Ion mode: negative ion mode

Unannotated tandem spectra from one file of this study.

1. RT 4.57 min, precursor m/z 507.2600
**Very strong** 196.0379 265.1084
**Medium** 202.0788 241.1445

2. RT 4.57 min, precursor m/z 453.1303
**Very strong** 453.1302

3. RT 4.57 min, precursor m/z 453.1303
**Very strong** 394.1194 453.1340
**Strong** 333.1270 376.1087 377.1165
**Medium** 202.0788 203.0604 230.0473 307.0380 391.1322 409.1435

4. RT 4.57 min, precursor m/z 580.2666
**Very strong** 580.2666

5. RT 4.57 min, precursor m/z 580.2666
**Very strong** 206.0826
**Strong** 580.2645

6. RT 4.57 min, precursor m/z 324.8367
**Very strong** 324.8369
**Medium** 78.9189 126.9050
**Weak** 202.0788

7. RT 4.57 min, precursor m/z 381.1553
**Very strong** 381.1552

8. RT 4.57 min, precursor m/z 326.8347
**Very strong** 265.1081 324.8367 326.8347
**Medium** 266.1114

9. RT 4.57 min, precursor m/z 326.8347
**Very strong** 326.8352
**Medium** 80.9169 126.9052
**Weak** 202.0788

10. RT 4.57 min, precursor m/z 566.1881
**Very strong** 566.1882

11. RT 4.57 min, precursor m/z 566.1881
**Very strong** 61.9885
**Medium** 566.1849
**Weak** 202.0788

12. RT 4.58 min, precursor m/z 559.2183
**Very strong** 559.2184

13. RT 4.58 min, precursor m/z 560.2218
**Very strong** 167.0349
**Strong** 168.0383 241.1443 317.0667 318.0700 491.2237
**Medium** 149.0243 202.0788 242.1479 268.1347 446.2300 490.2197

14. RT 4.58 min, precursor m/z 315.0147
**Very strong** 315.0148

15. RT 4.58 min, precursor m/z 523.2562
**Very strong** 523.2562
**Strong** 523.0964

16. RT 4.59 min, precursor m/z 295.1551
**Very strong** 295.1551

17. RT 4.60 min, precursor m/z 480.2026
**Very strong** 480.2025

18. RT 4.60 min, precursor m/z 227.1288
**Very strong** 227.1288

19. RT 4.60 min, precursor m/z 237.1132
**Very strong** 237.1134
**Strong** 195.1025

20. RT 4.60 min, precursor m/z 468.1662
**Very strong** 468.1663

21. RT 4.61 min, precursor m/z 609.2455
**Very strong** 609.2455

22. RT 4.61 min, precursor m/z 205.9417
**Very strong** 205.9417

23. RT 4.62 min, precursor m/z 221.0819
**Very strong** 221.0819

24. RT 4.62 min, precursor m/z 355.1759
**Very strong** 355.1760

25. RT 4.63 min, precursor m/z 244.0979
**Very strong** 244.0979

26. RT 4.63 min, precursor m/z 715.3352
**Very strong** 715.3353

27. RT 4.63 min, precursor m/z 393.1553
**Very strong** 393.1553

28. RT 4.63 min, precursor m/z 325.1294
**Very strong** 325.1294

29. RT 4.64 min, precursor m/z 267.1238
**Very strong** 267.1238

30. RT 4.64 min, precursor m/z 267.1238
**Very strong** 267.1245
**Strong** 109.0296

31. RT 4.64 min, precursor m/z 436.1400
**Very strong** 436.1400

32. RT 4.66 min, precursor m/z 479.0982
**Very strong** 479.0982

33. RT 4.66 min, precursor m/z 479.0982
**Very strong** 451.1031 479.0976

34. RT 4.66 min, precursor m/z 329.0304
**Very strong** 329.0304

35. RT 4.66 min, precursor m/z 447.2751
**Very strong** 447.2751

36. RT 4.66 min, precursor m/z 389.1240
**Very strong** 389.1240

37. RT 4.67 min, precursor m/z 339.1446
**Very strong** 339.1446

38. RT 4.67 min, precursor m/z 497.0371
**Very strong** 497.0371

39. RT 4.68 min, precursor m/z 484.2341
**Very strong** 484.2340

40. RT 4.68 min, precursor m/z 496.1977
**Very strong** 496.1977

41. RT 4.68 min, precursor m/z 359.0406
**Very strong** 359.0406

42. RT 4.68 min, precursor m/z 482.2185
**Very strong** 482.2185

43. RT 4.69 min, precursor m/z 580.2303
**Very strong** 580.2303

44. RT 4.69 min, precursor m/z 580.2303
**Very strong** 190.0879 206.0829 450.1682 580.2319
**Strong** 188.0359 202.0512 202.0788 259.0735 494.1573 511.1602

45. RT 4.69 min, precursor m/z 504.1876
**Very strong** 61.9885
**Medium** 202.0788

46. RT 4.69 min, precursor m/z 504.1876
**Very strong** 61.9885
**Weak** 202.0788 441.1916

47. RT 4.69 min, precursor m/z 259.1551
**Very strong** 259.1551

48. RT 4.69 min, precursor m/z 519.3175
**Very strong** 519.3175

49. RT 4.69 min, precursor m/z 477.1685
**Very strong** 477.1687

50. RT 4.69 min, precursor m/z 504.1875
**Very strong** 441.1918
**Strong** 442.1951 504.1876
**Medium** 443.1978

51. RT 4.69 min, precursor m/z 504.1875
**Very strong** 61.9884
**Weak** 202.0788 441.1919

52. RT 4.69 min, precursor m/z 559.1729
**Very strong** 559.1724

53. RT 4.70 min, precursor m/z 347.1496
**Very strong** 347.1496

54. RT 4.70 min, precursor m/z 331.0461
**Very strong** 331.0461

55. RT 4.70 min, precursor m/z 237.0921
**Very strong** 237.0921

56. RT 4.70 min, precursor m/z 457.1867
**Very strong** 413.1970 457.1866

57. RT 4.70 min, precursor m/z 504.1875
**Very strong** 61.9885
**Weak** 202.0788 441.1915

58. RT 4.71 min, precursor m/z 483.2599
**Very strong** 483.2599

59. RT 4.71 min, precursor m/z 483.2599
**Very strong** 223.0975
**Strong** 202.0788 259.1547
**Medium** 179.1077

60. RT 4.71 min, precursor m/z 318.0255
**Very strong** 318.0256
